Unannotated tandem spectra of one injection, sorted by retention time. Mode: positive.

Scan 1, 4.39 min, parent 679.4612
133.0931 / 20
184.0743 / 13
193.0951 / 14
205.1171 / 18
253.1386 / 15
283.0289 / 14
309.2771 / 31
335.2129 / 22
337.1040 / 116
338.0970 / 23
365.1349 / 200
366.1375 / 66
367.1530 / 22
385.1609 / 13
599.2670 / 14
663.3882 / 13
675.8472 / 13
676.3672 / 16
677.3369 / 36
677.3967 / 33
677.4526 / 28
679.4603 / 1000

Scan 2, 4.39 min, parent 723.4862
139.1035 / 19
184.0744 / 18
189.1138 / 30
212.1308 / 18
221.1026 / 19
227.1230 / 21
291.1868 / 20
337.1064 / 28
397.2165 / 19
398.3408 / 18
403.1991 / 20
407.1387 / 24
503.3234 / 18
537.3027 / 20
616.0002 / 20
624.4017 / 22
664.3690 / 20
687.4018 / 21
720.4229 / 37
721.3819 / 45
721.4502 / 57
723.4843 / 1000

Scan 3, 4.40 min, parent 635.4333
80.0500 / 21
155.0892 / 24
155.1114 / 23
177.1090 / 30
184.0726 / 37
201.1501 / 22
237.1108 / 21
309.2906 / 48
310.2799 / 27
319.2202 / 37
337.1052 / 116
351.2155 / 22
397.2761 / 22
472.2853 / 24
533.3978 / 23
590.6652 / 22
632.3862 / 30
633.3006 / 30
633.3605 / 112
633.4178 / 66
633.8757 / 46
635.4337 / 1000

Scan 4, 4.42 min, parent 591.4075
226.1281 / 54
276.1530 / 45
285.1979 / 91
305.1361 / 60
307.1013 / 54
309.0969 / 55
309.2783 / 132
335.1867 / 45
337.1008 / 85
409.3479 / 87
414.3310 / 48
432.3496 / 76
438.1904 / 45
445.2403 / 54
588.3558 / 59
588.5553 / 74
588.5844 / 92
588.6808 / 66
589.2870 / 54
589.4064 / 217
589.8395 / 48
591.4067 / 1000

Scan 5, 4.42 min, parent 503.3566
111.0769 / 35
128.1172 / 40
147.1184 / 48
151.1452 / 39
163.0719 / 39
301.1770 / 41
327.0831 / 36
344.2288 / 38
344.6673 / 36
345.1906 / 61
359.2253 / 48
369.2411 / 42
383.1178 / 56
383.2292 / 38
416.2161 / 38
440.1582 / 44
442.3266 / 41
443.2834 / 39
469.3339 / 74
500.2835 / 43
501.3147 / 411
503.3547 / 1000

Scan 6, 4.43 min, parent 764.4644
89.0536 / 69
133.0819 / 73
177.1105 / 125
227.1233 / 86
265.1583 / 69
309.2800 / 365
310.2734 / 84
417.2470 / 67
435.2121 / 100
662.4553 / 61
750.7976 / 120
751.4590 / 70
761.3902 / 73
761.4312 / 121
761.4689 / 107
761.9880 / 82
762.1330 / 140
762.3680 / 61
762.4414 / 137
762.4898 / 109
762.7917 / 166
764.4583 / 1000

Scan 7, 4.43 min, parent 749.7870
89.0528 / 72
133.0838 / 175
134.0882 / 62
144.0751 / 141
177.1125 / 52
279.2272 / 52
309.2806 / 343
310.2865 / 130
337.0981 / 56
437.2109 / 52
441.3578 / 54
459.2753 / 51
507.2673 / 66
745.4140 / 67
746.4237 / 90
746.6840 / 56
747.0953 / 59
747.3745 / 71
747.4446 / 369
747.7921 / 230
748.1249 / 345
749.7816 / 1000

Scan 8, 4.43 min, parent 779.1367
133.0795 / 60
166.0875 / 109
177.1180 / 89
188.1023 / 65
309.2803 / 356
453.2536 / 96
465.2744 / 74
467.2200 / 107
468.2086 / 54
470.2665 / 54
525.2863 / 53
657.3677 / 54
745.4598 / 53
775.4563 / 103
776.3101 / 124
776.4127 / 74
776.7823 / 109
777.1298 / 150
777.3139 / 53
777.4390 / 306
777.4860 / 256
779.1351 / 1000

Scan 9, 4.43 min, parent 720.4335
89.0532 / 78
133.0808 / 200
177.1078 / 58
188.1033 / 91
189.1089 / 53
283.1707 / 49
291.1941 / 48
309.2816 / 277
337.1067 / 98
377.2713 / 45
491.2269 / 46
569.3116 / 99
613.3448 / 68
701.4056 / 49
706.7617 / 56
717.3763 / 87
717.4543 / 111
718.0948 / 102
718.3538 / 49
718.4232 / 197
718.7711 / 228
720.4308 / 1000

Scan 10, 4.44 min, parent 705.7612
89.0548 / 147
133.0807 / 124
177.1112 / 104
221.1434 / 61
223.1322 / 65
250.1485 / 60
309.2774 / 355
310.2832 / 62
335.2199 / 58
365.1356 / 167
437.2464 / 68
467.2270 / 56
525.3004 / 58
614.3621 / 51
676.4180 / 58
698.4395 / 62
702.4562 / 78
703.3729 / 85
703.4412 / 138
703.7659 / 136
704.0839 / 97
705.7612 / 1000

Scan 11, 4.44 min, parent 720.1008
89.0549 / 267
133.0844 / 89
177.1116 / 173
193.1108 / 65
302.3017 / 48
309.2799 / 226
409.2247 / 48
438.2289 / 54
449.2324 / 61
535.3183 / 57
557.3188 / 47
559.3001 / 54
697.2482 / 49
705.4252 / 62
707.0982 / 68
710.3444 / 50
716.4671 / 69
717.4094 / 187
717.4614 / 78
718.0961 / 136
718.4150 / 283
720.0955 / 1000

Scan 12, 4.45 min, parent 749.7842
89.0526 / 169
133.0809 / 324
222.1423 / 87
285.1631 / 122
309.2737 / 338
310.2825 / 105
337.1034 / 113
347.1848 / 76
366.1563 / 97
393.2176 / 93
421.1390 / 76
435.2116 / 107
437.2173 / 115
439.1860 / 82
717.4075 / 109
742.4661 / 89
746.4418 / 202
747.4327 / 402
747.4837 / 153
747.7843 / 134
748.1423 / 200
749.7841 / 1000

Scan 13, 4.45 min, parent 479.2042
93.0650 / 22
109.0961 / 27
123.0353 / 25
171.1118 / 23
183.1213 / 24
188.1056 / 23
200.1112 / 25
263.0942 / 22
277.1870 / 31
279.2323 / 28
310.1633 / 33
327.1937 / 30
341.6826 / 25
379.3320 / 31
445.3215 / 25
459.3405 / 25
463.3033 / 27
476.3111 / 55
476.3923 / 23
476.7628 / 22
477.2851 / 130
479.2039 / 1000

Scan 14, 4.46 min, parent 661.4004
89.0558 / 85
133.0833 / 104
184.0754 / 101
265.1597 / 68
266.1882 / 72
303.1278 / 76
309.2769 / 392
337.1067 / 111
365.1366 / 402
366.1465 / 71
373.2353 / 71
478.2332 / 69
526.3033 / 69
646.7296 / 72
648.4111 / 110
649.0715 / 92
658.3699 / 95
658.4318 / 79
659.3667 / 112
659.4229 / 183
659.7278 / 186
661.3959 / 1000

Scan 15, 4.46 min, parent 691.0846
133.0843 / 73
133.1004 / 78
177.1076 / 70
227.1279 / 73
253.0337 / 69
259.1537 / 75
309.2785 / 222
310.2962 / 69
333.2043 / 84
347.1721 / 87
347.2506 / 73
365.1341 / 245
366.1413 / 81
660.3907 / 138
677.3987 / 76
687.4467 / 88
688.3849 / 111
688.4249 / 99
689.0616 / 76
689.1595 / 90
689.4211 / 198
691.0825 / 1000

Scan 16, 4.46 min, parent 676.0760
309.2773 / 45
337.1047 / 1000
338.1091 / 157
365.1367 / 616
366.1405 / 72
674.3986 / 49
676.0701 / 58

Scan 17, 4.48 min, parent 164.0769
105.0293 / 1000
106.0328 / 161
164.0757 / 368

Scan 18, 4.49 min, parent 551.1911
105.0294 / 60
149.0568 / 1000
150.0596 / 110
193.0844 / 360
194.0888 / 33
341.1026 / 49
549.3514 / 44

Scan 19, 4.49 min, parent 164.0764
105.0298 / 1000
106.0326 / 108
164.0768 / 326

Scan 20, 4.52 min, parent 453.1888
139.1239 / 22
163.1436 / 31
177.1082 / 27
193.1147 / 22
217.1095 / 23
276.1949 / 22
298.1632 / 30
335.2015 / 22
347.1859 / 36
347.2887 / 38
348.1929 / 64
349.1984 / 32
370.1748 / 22
393.1650 / 24
409.1323 / 32
412.1396 / 24
433.2819 / 22
435.3108 / 29
451.1709 / 24
451.2745 / 31
451.2995 / 41
453.1890 / 1000

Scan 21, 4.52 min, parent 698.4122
85.0967 / 29
89.0544 / 92
133.0809 / 77
134.0846 / 27
166.0866 / 49
177.1116 / 68
247.2067 / 27
276.1554 / 43
289.1884 / 33
311.2016 / 41
311.7079 / 49
335.2263 / 27
355.7374 / 27
399.1824 / 118
690.7459 / 40
694.4849 / 28
694.9376 / 37
695.4293 / 112
696.0659 / 78
696.4164 / 177
696.7524 / 120
698.4100 / 1000

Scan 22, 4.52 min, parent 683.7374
133.0836 / 130
166.0892 / 69
177.1130 / 80
188.1067 / 54
210.1204 / 38
247.1393 / 35
247.2049 / 37
276.1547 / 32
279.8156 / 33
337.1034 / 99
338.1056 / 88
339.1135 / 42
365.1395 / 125
366.1362 / 138
367.1419 / 75
495.2497 / 37
680.4628 / 187
681.3954 / 192
681.4558 / 100
681.7471 / 173
682.0805 / 132
683.7360 / 1000

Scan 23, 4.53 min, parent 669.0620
89.0537 / 51
133.0820 / 127
144.0752 / 45
166.0878 / 40
177.1090 / 55
188.1030 / 59
210.1164 / 39
221.1365 / 56
273.2220 / 57
291.2338 / 45
311.2031 / 47
365.1346 / 36
451.2351 / 34
495.2606 / 36
661.4037 / 55
665.3867 / 35
666.4147 / 88
666.7128 / 135
667.0594 / 137
667.3140 / 41
667.3989 / 125
669.0594 / 1000

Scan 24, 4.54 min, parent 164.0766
105.0294 / 1000
106.0326 / 109
164.0765 / 358

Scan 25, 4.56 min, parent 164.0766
105.0292 / 1000
106.0322 / 101
164.0761 / 342

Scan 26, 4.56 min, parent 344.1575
105.0292 / 126
163.0731 / 1000
164.0763 / 113

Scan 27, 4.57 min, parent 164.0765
105.0292 / 1000
106.0330 / 113
164.0766 / 345

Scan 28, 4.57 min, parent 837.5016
89.0545 / 36
121.0602 / 11
124.0772 / 10
133.0834 / 39
166.0921 / 16
175.0979 / 16
177.1105 / 28
188.1014 / 11
221.1355 / 22
232.1321 / 11
247.2048 / 23
291.2327 / 34
365.1352 / 13
451.2350 / 13
661.3931 / 10
804.9944 / 11
833.5047 / 33
834.0140 / 25
834.5015 / 25
835.0176 / 135
835.5219 / 160
837.4977 / 1000

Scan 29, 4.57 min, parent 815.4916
89.0538 / 47
131.0693 / 15
133.0827 / 65
144.0747 / 11
155.0961 / 13
175.0938 / 12
177.1099 / 56
199.1269 / 17
210.1165 / 23
221.1386 / 33
243.1513 / 25
247.2048 / 20
265.1650 / 18
291.2301 / 40
782.4805 / 12
782.9834 / 11
811.5018 / 27
812.0037 / 24
812.4798 / 34
813.0068 / 165
813.5090 / 170
815.4851 / 1000

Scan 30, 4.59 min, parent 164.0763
105.0292 / 1000
106.0325 / 87
164.0766 / 339

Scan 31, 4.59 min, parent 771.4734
87.0388 / 103
89.0553 / 311
131.0660 / 89
133.0825 / 775
144.0749 / 100
155.0967 / 119
165.0896 / 96
166.0887 / 104
177.1107 / 490
188.1020 / 75
199.1235 / 110
221.1377 / 285
243.1497 / 123
247.2061 / 220
265.1652 / 182
291.2334 / 243
292.2329 / 95
309.2805 / 91
767.9796 / 107
768.4530 / 254
768.9821 / 1000
769.4863 / 600

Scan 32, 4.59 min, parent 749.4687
87.0388 / 142
89.0545 / 491
131.0663 / 130
133.0830 / 862
146.0911 / 100
155.0974 / 225
165.0888 / 106
166.0872 / 99
175.0955 / 136
177.1111 / 692
199.1261 / 273
219.1216 / 140
221.1371 / 385
243.1523 / 241
247.2047 / 257
265.1653 / 222
273.2175 / 92
291.2315 / 416
309.2808 / 90
746.4392 / 326
746.9662 / 1000
747.4675 / 566

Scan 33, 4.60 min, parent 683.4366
87.0393 / 167
89.0551 / 491
121.0610 / 210
124.0774 / 172
131.0679 / 153
133.0830 / 944
155.0974 / 289
165.0894 / 233
177.1098 / 1000
199.1261 / 261
221.1380 / 494
243.1528 / 319
247.2057 / 253
265.1652 / 207
291.2320 / 434
292.2351 / 144
365.1361 / 234
366.1394 / 166
680.3981 / 229
680.9260 / 390
681.4342 / 450
681.9362 / 153

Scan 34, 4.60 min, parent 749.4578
89.0551 / 60
131.0670 / 25
133.0831 / 74
155.0952 / 30
175.0943 / 19
177.1115 / 57
188.1012 / 16
199.1246 / 24
221.1392 / 29
243.1491 / 17
247.2044 / 35
254.1407 / 16
265.1620 / 22
287.1773 / 14
291.2315 / 43
335.2605 / 14
451.2284 / 14
745.9672 / 20
746.4417 / 39
746.9678 / 144
747.4672 / 130
749.4479 / 1000

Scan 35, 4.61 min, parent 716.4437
87.0388 / 217
89.0545 / 435
133.0838 / 1000
144.0749 / 349
166.0890 / 349
177.1104 / 603
188.1023 / 414
210.1174 / 316
221.1375 / 304
232.1282 / 360
247.2038 / 227
254.1428 / 313
276.1556 / 395
291.2306 / 439
333.2150 / 293
355.2285 / 211
407.2038 / 217
451.2290 / 274
713.4101 / 486
713.9095 / 218
714.4158 / 395
716.4434 / 626

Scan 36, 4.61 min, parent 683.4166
85.0961 / 13
87.0395 / 15
89.0550 / 46
133.0828 / 77
155.0973 / 24
165.0896 / 12
177.1105 / 64
199.1242 / 37
221.1382 / 47
243.1516 / 24
247.2032 / 18
265.1646 / 28
291.2308 / 28
335.2563 / 12
365.1358 / 25
366.1377 / 14
672.4217 / 19
679.9249 / 22
680.4006 / 30
680.9294 / 139
681.4319 / 89
683.4088 / 1000

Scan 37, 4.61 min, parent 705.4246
89.0553 / 32
133.0820 / 74
165.0878 / 21
177.1102 / 52
199.1258 / 19
221.1388 / 36
365.1364 / 638
366.1385 / 102
701.9426 / 21
702.4181 / 42
702.9413 / 100
703.4431 / 81
705.4220 / 1000

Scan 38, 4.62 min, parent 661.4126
87.0398 / 139
89.0549 / 569
121.0610 / 151
124.0765 / 269
133.0825 / 989
155.0965 / 143
165.0889 / 145
175.0935 / 172
177.1114 / 846
199.1243 / 211
221.1371 / 357
243.1522 / 335
247.2055 / 331
265.1630 / 222
291.2327 / 437
292.2346 / 185
365.1362 / 415
650.4040 / 163
657.9144 / 207
658.3859 / 472
658.9145 / 1000
659.4174 / 831

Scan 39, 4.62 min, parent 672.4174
85.0953 / 207
89.0541 / 498
133.0824 / 1000
144.0754 / 228
166.0876 / 412
177.1097 / 502
188.1008 / 419
210.1165 / 249
221.1367 / 207
232.1282 / 315
247.2040 / 262
254.1417 / 218
276.1558 / 259
291.2305 / 439
311.2002 / 221
333.2112 / 184
355.2280 / 293
495.2551 / 225
669.3870 / 406
669.8842 / 387
670.3865 / 222
672.4194 / 366

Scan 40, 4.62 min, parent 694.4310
89.0554 / 561
133.0830 / 1000
144.0756 / 254
166.0881 / 283
177.1089 / 388
188.1004 / 315
210.1141 / 283
232.1306 / 197
247.2014 / 183
254.1437 / 233
276.1568 / 198
291.2312 / 384
311.2022 / 333
333.2162 / 298
355.2317 / 205
407.2053 / 248
451.2309 / 299
495.2495 / 210
690.8970 / 253
691.3965 / 587
691.8998 / 647
692.3983 / 277

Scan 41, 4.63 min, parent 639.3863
87.0390 / 12
89.0546 / 50
124.0783 / 12
131.0672 / 12
133.0827 / 76
155.0968 / 22
165.0893 / 13
175.0947 / 12
177.1105 / 60
199.1241 / 26
221.1374 / 46
243.1521 / 22
247.2044 / 14
265.1641 / 15
291.2325 / 27
628.3881 / 19
628.8938 / 16
635.9018 / 20
636.3738 / 32
636.9031 / 88
637.4050 / 64
639.3821 / 1000

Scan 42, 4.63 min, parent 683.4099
87.0369 / 10
89.0548 / 44
121.0605 / 9
131.0685 / 10
133.0830 / 55
155.0965 / 10
177.1113 / 42
199.1250 / 16
221.1380 / 32
247.2033 / 17
265.1638 / 13
291.2327 / 25
311.2023 / 9
335.2584 / 9
365.1346 / 11
366.1401 / 14
672.4199 / 11
672.9229 / 15
680.3982 / 35
680.9297 / 76
681.4330 / 67
683.4088 / 1000

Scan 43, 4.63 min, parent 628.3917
89.0539 / 725
133.0832 / 1000
144.0751 / 266
166.0867 / 347
177.1122 / 494
188.1026 / 453
210.1160 / 248
221.1390 / 269
232.1292 / 227
247.2083 / 273
254.1427 / 225
276.1551 / 209
291.2318 / 500
311.2018 / 193
311.7032 / 179
407.2048 / 275
445.3657 / 239
451.2294 / 352
495.2560 / 221
625.3572 / 521
625.8568 / 294
626.3597 / 286

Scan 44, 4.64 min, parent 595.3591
85.0959 / 10
87.0381 / 12
89.0540 / 43
121.0617 / 17
133.0827 / 62
146.0919 / 14
155.0969 / 22
165.0869 / 12
166.0887 / 17
177.1094 / 54
188.1015 / 10
199.1239 / 19
221.1380 / 33
243.1477 / 11
247.2043 / 17
291.2310 / 29
584.3607 / 13
591.8779 / 12
592.3492 / 29
592.8773 / 37
593.3781 / 44
595.3558 / 1000

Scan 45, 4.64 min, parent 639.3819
89.0549 / 49
124.0785 / 13
133.0830 / 55
149.0921 / 11
166.0876 / 17
177.1110 / 52
199.1236 / 19
221.1355 / 32
247.2049 / 13
254.1409 / 11
265.1687 / 11
291.2316 / 28
333.2158 / 13
451.2287 / 20
628.3951 / 23
628.8917 / 18
635.9044 / 12
636.3703 / 33
636.4402 / 11
636.9031 / 87
637.3986 / 48
639.3819 / 1000

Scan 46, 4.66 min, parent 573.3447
85.0963 / 21
89.0541 / 29
121.0608 / 34
124.0767 / 13
133.0819 / 81
146.0908 / 16
155.0959 / 24
165.0909 / 19
166.0919 / 15
177.1107 / 50
221.1373 / 19
243.1515 / 15
247.2063 / 27
291.2304 / 37
292.2373 / 15
570.3389 / 33
570.6624 / 15
570.8602 / 37
570.9994 / 14
571.3661 / 51
571.8397 / 14
573.3421 / 1000

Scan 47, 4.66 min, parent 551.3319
89.0550 / 47
121.0635 / 19
131.0665 / 12
133.0822 / 80
146.0918 / 17
155.0972 / 26
165.0898 / 22
166.0873 / 17
177.1112 / 71
188.1031 / 17
199.1206 / 20
221.1365 / 30
265.1639 / 12
291.2282 / 25
451.2279 / 11
495.2628 / 12
539.3024 / 11
548.3226 / 28
548.3794 / 14
548.8343 / 21
549.3447 / 30
551.3294 / 1000

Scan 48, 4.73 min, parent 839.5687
835.6158 / 12
836.6302 / 7
837.5500 / 15
839.5688 / 1000

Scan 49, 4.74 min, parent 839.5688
177.1123 / 5
835.6152 / 11
836.4943 / 6
836.6130 / 7
837.4961 / 6
837.5513 / 11
839.5678 / 1000

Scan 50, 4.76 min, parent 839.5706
133.0844 / 6
835.6113 / 9
836.6246 / 10
837.5605 / 9
839.5697 / 1000

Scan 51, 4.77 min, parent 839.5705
835.6243 / 11
836.6247 / 10
837.5526 / 6
839.5695 / 1000

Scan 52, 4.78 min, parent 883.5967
879.6430 / 16
880.6428 / 11
881.5819 / 7
883.5954 / 1000

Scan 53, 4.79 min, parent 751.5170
749.4972 / 5
751.5180 / 1000

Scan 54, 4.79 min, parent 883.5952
879.6434 / 16
880.6450 / 8
883.5961 / 1000

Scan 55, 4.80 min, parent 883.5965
177.1093 / 6
879.6426 / 18
880.6509 / 9
883.5964 / 1000

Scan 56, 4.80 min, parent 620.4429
477.9881 / 21
540.0066 / 54
558.0162 / 20
617.4199 / 22
620.4426 / 1000

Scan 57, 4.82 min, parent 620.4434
540.0063 / 30
558.0191 / 15
617.4292 / 16
620.4424 / 1000

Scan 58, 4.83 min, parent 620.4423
540.0099 / 21
620.4427 / 1000

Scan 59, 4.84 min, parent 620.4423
619.4396 / 1000
620.4427 / 330

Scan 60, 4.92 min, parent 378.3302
85.0960 / 117
89.0551 / 343
99.1132 / 90
107.0650 / 60
113.1286 / 86
127.1468 / 52
133.0826 / 435
134.0857 / 34
151.0927 / 52
177.1113 / 152
183.2077 / 32
195.1212 / 1000
196.1243 / 115
378.3306 / 230

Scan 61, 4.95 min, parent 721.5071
180.9879 / 9
237.0474 / 8
283.2543 / 6
349.1702 / 6
367.1959 / 7
385.1832 / 8
423.2491 / 30
445.2334 / 10
718.5522 / 6
719.4457 / 10
719.4964 / 16
721.5070 / 1000

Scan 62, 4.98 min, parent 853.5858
849.6339 / 9
850.6320 / 5
851.5664 / 5
853.5850 / 1000

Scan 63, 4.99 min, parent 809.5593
184.0724 / 25
805.6010 / 5
806.6147 / 5
807.5305 / 7
809.5589 / 1000

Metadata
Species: Homo sapiens
MS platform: maXis
Clinical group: healthy
Material: skin
Title: DrugMetabolism
Repository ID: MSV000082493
